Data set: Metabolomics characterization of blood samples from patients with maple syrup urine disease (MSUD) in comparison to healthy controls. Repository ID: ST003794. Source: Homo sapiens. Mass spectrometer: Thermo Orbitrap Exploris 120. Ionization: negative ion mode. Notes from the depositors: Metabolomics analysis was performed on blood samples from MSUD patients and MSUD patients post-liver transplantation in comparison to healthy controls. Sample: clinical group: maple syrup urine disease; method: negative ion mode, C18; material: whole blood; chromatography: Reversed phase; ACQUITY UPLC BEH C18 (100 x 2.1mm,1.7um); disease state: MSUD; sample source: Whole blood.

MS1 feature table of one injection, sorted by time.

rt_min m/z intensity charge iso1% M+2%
2.39 340.2541 1.1e5 - - -
2.39 395.2652 1.0e5 - - -
2.39 508.3281 1.0e5 - - -
2.39 381.3375 9.5e4 - - -
2.39 291.2328 7.4e4 - - -
2.39 828.5673 6.8e4 - - -
2.39 676.4151 4.7e4 - - -
2.39 468.3777 3.0e5 1 16 -
2.39 347.2204 2.9e5 1 29 -
2.39 533.4578 2.9e5 - - -
2.39 389.2828 2.6e5 - - -
2.39 379.1582 2.6e5 - - -
2.39 622.3342 2.5e5 - - -
2.39 364.2107 2.0e5 - - -
2.39 728.5600 1.8e5 1 44 -
2.39 511.4005 1.6e5 - - -
2.39 725.5940 1.4e5 - - -
2.39 377.2100 1.3e5 - - -
2.39 563.5045 1.2e5 - - -
2.39 456.1926 9.8e4 - - -
2.39 353.3425 7.6e4 - - -
2.39 843.5504 7.6e4 - - -
2.39 856.5694 7.5e4 - - -
2.39 409.3323 7.4e4 - - -
2.39 457.1903 7.2e4 - - -
2.39 173.0455 6.7e4 - - -
2.39 471.3489 6.7e4 - - -
2.39 447.3389 6.2e4 - - -
2.39 138.5875 6.1e4 - - -
2.39 535.4738 5.3e4 - - -
2.39 261.0416 5.1e4 - - -
2.40 566.3465 6.7e5 1 36 -
2.40 341.2505 4.1e5 1 22 -
2.40 399.2739 1.9e5 - - -
2.40 383.2647 1.5e5 - - -
2.40 534.2814 1.1e5 - - -
2.40 652.3231 9.7e4 - - -
2.40 381.2605 8.9e4 - - -
2.40 638.3076 8.1e4 - - -
2.40 582.3414 7.9e4 - - -
